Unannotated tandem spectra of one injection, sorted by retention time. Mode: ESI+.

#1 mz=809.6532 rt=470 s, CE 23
146.9817 5
184.0732 100
626.5193 14
750.5086 22

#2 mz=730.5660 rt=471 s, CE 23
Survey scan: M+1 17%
184.0732 100
339.2892 41
340.2927 64
341.2957 37
390.2767 11
391.2799 18
392.2828 12
589.5540 13

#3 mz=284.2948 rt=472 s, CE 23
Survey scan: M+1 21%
284.2946 100

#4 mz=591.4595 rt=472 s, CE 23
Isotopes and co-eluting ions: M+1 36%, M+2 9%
591.4585 100

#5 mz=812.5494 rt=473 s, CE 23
184.0732 100

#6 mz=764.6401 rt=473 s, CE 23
184.0732 100
185.0769 26
186.0777 10

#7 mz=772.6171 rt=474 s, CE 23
184.0732 100
185.0771 4
630.5535 7
631.5566 49
772.6167 19

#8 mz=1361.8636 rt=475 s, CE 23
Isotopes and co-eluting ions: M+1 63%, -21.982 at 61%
996.7288 1
1361.8633 100

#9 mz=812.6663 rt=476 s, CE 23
184.0731 100

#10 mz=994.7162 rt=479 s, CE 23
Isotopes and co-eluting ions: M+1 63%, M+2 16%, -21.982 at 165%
994.7155 100

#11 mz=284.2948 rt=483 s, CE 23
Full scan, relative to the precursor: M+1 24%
284.2946 100

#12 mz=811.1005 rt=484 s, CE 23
86.0964 5
146.9817 9
184.0732 100
605.5505 4
627.5313 21
628.5354 7
751.5237 33
752.5270 13

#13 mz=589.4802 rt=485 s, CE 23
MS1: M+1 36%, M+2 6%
333.2400 1
589.4796 100

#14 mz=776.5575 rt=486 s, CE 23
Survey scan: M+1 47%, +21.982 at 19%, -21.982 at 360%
164.0083 18
184.0732 100
613.5538 4
635.5350 10
733.5137 67
776.5488 72

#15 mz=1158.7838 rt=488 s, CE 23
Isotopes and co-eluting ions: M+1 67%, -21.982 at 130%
1158.7837 100

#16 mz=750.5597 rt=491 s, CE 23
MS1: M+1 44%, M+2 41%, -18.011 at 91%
88.1120 100
607.3908 11
663.4534 18

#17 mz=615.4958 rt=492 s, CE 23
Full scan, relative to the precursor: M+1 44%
426.3654 1
615.4951 100

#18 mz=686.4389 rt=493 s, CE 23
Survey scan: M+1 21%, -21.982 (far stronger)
239.0952 1
355.0701 1
356.0699 1
357.0694 1
359.0285 1
361.0253 1
429.0888 2
430.0891 2
431.0867 4
686.4385 100

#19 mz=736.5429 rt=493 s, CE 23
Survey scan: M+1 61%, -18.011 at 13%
184.0733 69
185.0771 19
186.0770 10
551.3289 21
607.3902 62
608.3957 4
663.4528 100

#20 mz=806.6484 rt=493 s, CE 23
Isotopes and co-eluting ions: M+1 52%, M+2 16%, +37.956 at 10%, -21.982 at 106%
184.0734 1
719.4580 1
806.6476 100

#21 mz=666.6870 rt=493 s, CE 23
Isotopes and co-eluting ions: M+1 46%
102.1276 20
281.2947 10
309.3264 9
327.3366 9
498.2743 11
553.3344 30
554.3375 46
565.5660 100
609.3978 26
610.3999 76

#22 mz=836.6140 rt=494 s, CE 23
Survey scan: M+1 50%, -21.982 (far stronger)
146.9817 14
184.0733 31
651.5333 12
653.5463 44
653.6055 7
776.5947 11
777.5274 62
777.6094 17
790.5033 6
836.6044 100

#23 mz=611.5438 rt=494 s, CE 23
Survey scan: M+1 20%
221.0844 19
239.0947 12
299.0617 20
300.0623 11
340.2927 8
355.0700 94
356.0704 100
357.0674 50
490.0535 8
576.5046 10

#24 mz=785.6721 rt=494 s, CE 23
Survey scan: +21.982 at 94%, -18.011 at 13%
184.0731 100
264.2684 9
265.2719 6
587.5943 4
605.6050 11
645.5803 4
767.6582 10

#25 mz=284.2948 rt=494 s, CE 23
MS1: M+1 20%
284.2946 100

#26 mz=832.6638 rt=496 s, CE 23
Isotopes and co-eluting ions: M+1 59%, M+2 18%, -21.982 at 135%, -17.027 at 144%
832.6628 100
833.1589 1

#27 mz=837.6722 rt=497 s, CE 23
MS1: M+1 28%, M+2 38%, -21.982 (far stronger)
184.0733 33
653.6040 13
654.6074 22
777.5972 27
778.6014 100
837.6776 95

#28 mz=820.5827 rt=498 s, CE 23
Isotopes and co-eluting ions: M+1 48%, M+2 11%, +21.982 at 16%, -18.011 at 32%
120.9660 6
164.0082 42
184.0732 36
657.5822 11
679.5630 71
761.5450 20
777.5399 67
790.6154 6
791.1166 5
820.5771 100

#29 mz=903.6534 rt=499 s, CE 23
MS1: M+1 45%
652.5989 7
776.5925 45
835.6662 100
836.6750 7

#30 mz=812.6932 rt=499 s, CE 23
184.0730 100

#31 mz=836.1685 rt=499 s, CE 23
652.5998 32
653.6039 11
776.5925 100
777.5969 49

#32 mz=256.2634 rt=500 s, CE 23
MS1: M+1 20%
256.2632 100

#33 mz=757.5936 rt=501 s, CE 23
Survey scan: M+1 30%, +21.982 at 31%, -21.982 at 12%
184.0733 100
299.0615 55
355.0700 28
365.3045 29
367.3205 37
368.3238 40
393.3362 67
394.3395 82
429.0887 45
503.1069 38

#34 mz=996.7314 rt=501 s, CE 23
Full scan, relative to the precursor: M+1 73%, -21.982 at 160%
996.7315 100

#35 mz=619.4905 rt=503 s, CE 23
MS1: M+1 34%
619.4895 100

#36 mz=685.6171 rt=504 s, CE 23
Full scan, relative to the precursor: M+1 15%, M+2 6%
88.1121 22
239.0953 19
355.0701 56
356.0703 37
357.0671 18
359.0281 29
360.0287 33
429.0889 70
430.0895 100
431.0862 58

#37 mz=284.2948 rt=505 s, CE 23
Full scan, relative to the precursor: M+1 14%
284.2947 100

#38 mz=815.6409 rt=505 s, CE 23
184.0732 100
185.0768 18
186.0776 5

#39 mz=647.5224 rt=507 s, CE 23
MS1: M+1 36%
647.5213 100

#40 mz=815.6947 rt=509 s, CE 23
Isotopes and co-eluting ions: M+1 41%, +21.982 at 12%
184.0732 100
185.0768 24
186.0776 10
633.5807 10

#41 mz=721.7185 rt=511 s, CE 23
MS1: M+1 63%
76.9373 5
184.0733 100
185.0770 20
191.1045 5
511.8339 6
578.7883 6
646.3878 5
675.4484 9

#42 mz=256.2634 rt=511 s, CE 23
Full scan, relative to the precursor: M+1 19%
256.1861 1
256.2632 100

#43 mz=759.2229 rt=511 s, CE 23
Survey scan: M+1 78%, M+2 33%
184.0732 100
281.0509 13
299.0616 34
300.0620 19
355.0699 13
359.0283 12
416.0368 12
429.0884 14
430.0889 19
504.1078 19

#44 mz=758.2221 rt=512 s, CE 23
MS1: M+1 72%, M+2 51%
184.0733 100
221.0844 14
239.0949 20
281.0509 27
299.0617 90
355.0700 37
359.0285 35
415.0367 38
429.0887 55
503.1074 53

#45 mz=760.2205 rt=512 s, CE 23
184.0732 100
299.0617 7
431.0869 4
505.1061 5

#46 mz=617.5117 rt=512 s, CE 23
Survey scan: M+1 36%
617.5108 100

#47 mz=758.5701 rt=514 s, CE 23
184.0733 100
239.0946 11
281.0508 17
299.0617 52
355.0701 20
359.0287 20
415.0366 24
429.0886 28
503.1073 24
758.5683 24

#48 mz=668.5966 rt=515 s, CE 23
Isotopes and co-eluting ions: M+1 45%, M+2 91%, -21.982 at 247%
668.5942 100

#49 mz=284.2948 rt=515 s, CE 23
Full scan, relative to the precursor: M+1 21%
284.2946 100

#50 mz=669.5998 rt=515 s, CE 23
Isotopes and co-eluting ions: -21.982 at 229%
668.5952 2
669.5978 100

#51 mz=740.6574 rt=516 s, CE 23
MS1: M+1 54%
102.1279 100
136.9523 40
363.2880 55
523.7047 43

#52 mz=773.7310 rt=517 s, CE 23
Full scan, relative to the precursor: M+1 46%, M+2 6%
102.1277 25
184.0733 100
185.0775 4
614.6257 5
632.6334 19

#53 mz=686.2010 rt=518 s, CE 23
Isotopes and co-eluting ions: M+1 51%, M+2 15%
262.2530 17
355.0697 31
357.0675 27
359.0288 22
360.0290 18
361.0251 31
429.0887 44
430.0902 42
431.0867 100
686.2009 20

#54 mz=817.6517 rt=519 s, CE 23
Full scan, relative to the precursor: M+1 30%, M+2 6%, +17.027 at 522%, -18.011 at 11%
184.0732 100
185.0769 17
817.6480 17

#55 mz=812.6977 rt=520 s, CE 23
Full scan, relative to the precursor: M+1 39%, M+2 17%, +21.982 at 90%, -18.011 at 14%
184.0732 100
264.2686 10
265.2721 5
615.6271 5
633.6373 11
795.6889 9

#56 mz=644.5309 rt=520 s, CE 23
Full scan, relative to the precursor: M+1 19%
643.5295 1
644.5308 100
644.5944 11

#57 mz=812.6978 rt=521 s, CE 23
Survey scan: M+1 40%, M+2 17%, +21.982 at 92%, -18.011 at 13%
184.0732 100
185.0768 7
673.6121 5
796.6916 4

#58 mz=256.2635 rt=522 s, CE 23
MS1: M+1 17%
256.2632 100

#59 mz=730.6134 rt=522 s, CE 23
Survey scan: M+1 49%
184.0732 100
339.2887 6

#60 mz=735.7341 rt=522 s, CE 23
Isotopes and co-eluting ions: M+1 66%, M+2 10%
184.0733 100
185.0767 17

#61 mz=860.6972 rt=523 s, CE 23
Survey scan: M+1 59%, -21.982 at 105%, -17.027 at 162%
773.5049 1
860.6934 100

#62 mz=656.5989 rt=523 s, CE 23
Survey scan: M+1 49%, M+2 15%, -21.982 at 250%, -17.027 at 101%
263.2556 1
656.5947 100

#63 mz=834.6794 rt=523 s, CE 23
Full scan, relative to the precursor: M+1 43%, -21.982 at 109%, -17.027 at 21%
184.0732 70
264.2685 17
265.2722 11
641.6413 9
655.6217 6
656.6219 22
659.6536 15
779.6116 18
780.6159 100
821.7047 16

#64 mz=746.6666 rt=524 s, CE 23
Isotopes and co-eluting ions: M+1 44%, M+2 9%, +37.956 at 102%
102.1277 6
184.0733 100
605.5479 10

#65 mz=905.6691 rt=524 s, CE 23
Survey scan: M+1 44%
654.6135 6
778.6079 46
837.6816 100
838.6854 7

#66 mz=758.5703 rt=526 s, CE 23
184.0732 100
281.0509 11
299.0617 28
355.0698 16
359.0281 13
395.3516 8
415.0364 14
429.0886 18
503.1069 14
758.5680 23

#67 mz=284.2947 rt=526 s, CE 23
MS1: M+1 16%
284.2945 100

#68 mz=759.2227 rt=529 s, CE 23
184.0733 100
281.0510 5
299.0616 12
300.0614 7
355.0697 6
359.0290 5
429.0879 6
430.0889 7
504.1093 6

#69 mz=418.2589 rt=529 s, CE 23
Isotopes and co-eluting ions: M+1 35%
56.9014 98
81.9096 95
202.9768 86
281.9363 83
332.1576 83
418.2572 100

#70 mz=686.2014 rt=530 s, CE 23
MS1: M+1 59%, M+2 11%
239.0949 13
355.0696 25
356.0710 15
357.0670 36
359.0291 21
360.0291 15
361.0263 24
429.0887 38
430.0888 33
431.0866 100

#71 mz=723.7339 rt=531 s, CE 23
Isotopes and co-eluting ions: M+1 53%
76.9154 51
90.1235 51
202.0658 100
214.1073 56
325.8951 59
463.3672 57
558.1281 65
664.4611 79

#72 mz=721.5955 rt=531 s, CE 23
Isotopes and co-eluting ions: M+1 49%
184.0733 3
185.0770 1
721.5941 100

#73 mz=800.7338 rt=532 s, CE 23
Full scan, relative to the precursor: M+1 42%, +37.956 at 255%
102.1277 75
184.0733 100

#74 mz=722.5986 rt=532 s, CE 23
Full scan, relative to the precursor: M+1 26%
111.0437 1
184.0731 2
445.3423 1
607.3909 1
663.4549 1
722.5977 100

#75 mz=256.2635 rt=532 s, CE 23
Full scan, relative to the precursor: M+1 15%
256.1861 1
256.2633 100

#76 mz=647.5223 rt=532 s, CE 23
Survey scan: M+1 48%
264.2686 3
647.5210 100

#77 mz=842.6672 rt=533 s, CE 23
184.0732 100
185.0769 8
842.6648 4

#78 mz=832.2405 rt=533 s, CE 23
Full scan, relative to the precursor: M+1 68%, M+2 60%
184.0732 17
221.0843 15
239.0948 12
281.0513 11
299.0617 30
355.0699 100
359.0287 9
415.0363 12
429.0881 16
503.1061 7

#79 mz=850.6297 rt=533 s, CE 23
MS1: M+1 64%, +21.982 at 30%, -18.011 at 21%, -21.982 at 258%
102.1279 6
120.9663 8
164.0083 50
184.0733 61
687.6293 16
709.6104 51
782.5683 9
791.6089 8
807.5870 46
850.6209 100

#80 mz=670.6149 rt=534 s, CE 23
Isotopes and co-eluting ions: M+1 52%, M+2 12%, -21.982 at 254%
670.6096 100

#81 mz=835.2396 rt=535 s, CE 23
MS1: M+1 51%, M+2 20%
299.0611 22
355.0699 74
356.0704 69
357.0676 66
358.0667 35
361.2729 24
652.5994 25
747.4896 77
748.4942 44
776.5923 100

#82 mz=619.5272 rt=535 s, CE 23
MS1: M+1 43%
619.5283 100

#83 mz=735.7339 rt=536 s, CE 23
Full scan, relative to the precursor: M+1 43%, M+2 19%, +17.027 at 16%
88.1123 9
184.0734 100
185.0768 15
550.4882 5
630.6167 6

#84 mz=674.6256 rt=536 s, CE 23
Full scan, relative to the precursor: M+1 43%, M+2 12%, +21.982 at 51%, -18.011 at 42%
264.2686 100
265.2720 6
326.2862 12
612.6077 11
656.6257 6
674.6255 44

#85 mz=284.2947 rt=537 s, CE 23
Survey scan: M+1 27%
284.2946 100

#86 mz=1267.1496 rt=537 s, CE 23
670.6100 100
671.6129 8

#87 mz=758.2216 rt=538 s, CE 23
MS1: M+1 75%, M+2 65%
184.0732 100
239.0953 9
281.0508 13
299.0616 39
355.0697 17
359.0284 13
415.0363 18
429.0880 22
503.1071 22
696.6089 6

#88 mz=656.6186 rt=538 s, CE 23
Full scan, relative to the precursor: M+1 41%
84.9853 42
127.8719 33
157.1669 38
403.2757 34
656.6276 100

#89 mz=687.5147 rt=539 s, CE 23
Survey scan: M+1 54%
264.2681 9
356.0713 5
357.0679 6
358.0677 6
430.0897 11
431.0874 20
432.0864 18
619.5267 100
687.5154 33

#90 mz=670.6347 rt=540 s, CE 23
102.1277 100
481.4238 87

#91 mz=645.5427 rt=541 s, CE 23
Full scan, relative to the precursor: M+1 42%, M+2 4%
645.5424 100

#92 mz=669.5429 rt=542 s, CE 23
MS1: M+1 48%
283.2831 1
300.2893 1
318.3015 1
425.3623 1
481.4225 2
633.6364 1
636.5759 1
650.6423 1
651.6470 11
669.5421 100

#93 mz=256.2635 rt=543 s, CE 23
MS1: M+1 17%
256.1862 1
256.2632 100

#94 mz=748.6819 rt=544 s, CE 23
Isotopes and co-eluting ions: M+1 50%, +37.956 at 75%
95.0745 5
97.1082 6
102.1278 10
115.0890 5
184.0733 100
216.1214 5
385.2742 7
629.1938 6
707.0940 6

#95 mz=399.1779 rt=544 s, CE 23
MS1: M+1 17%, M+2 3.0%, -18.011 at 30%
57.0698 1
61.9872 1
116.1069 1
127.1118 1
134.1174 1
175.1828 1
175.7957 1
380.3525 1
381.3549 1
399.1776 100

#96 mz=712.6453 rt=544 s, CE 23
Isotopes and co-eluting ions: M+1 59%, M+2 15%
90.8756 38
190.2208 29
303.3283 30
340.2990 29
342.1295 31
636.9270 36
712.6372 100

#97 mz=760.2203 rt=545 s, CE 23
184.0732 100
299.0619 4

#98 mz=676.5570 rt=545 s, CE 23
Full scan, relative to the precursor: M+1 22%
101.8927 1
116.0714 1
128.0564 1
160.1146 1
184.0732 1
185.7858 1
202.0890 1
591.4619 1
658.6323 2
676.5571 100

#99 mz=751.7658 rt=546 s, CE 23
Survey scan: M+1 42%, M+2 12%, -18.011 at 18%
88.1123 100
102.1280 54
143.0773 35
168.1395 35
211.0724 33
361.2739 41
582.0098 33
608.9830 36
632.6309 39

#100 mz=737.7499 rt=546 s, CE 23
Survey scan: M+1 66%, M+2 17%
90.0506 44
170.0921 53
173.9486 54
184.0733 100
202.0889 88
271.0237 45
335.0580 55
380.0669 45

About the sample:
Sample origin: Homo sapiens
Acquired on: Thermo Orbitrap Exploris 240
Sample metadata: material: cultured fibroblast cells; strain: HFF-hTERT fibroblasts; time: 72 hours post infection; treatment: mock infection; chromatography: Reversed phase; Phenomenex Kinetex C18 (100 x 2.1mm,2.6um); infection status: Uninfected
Dataset: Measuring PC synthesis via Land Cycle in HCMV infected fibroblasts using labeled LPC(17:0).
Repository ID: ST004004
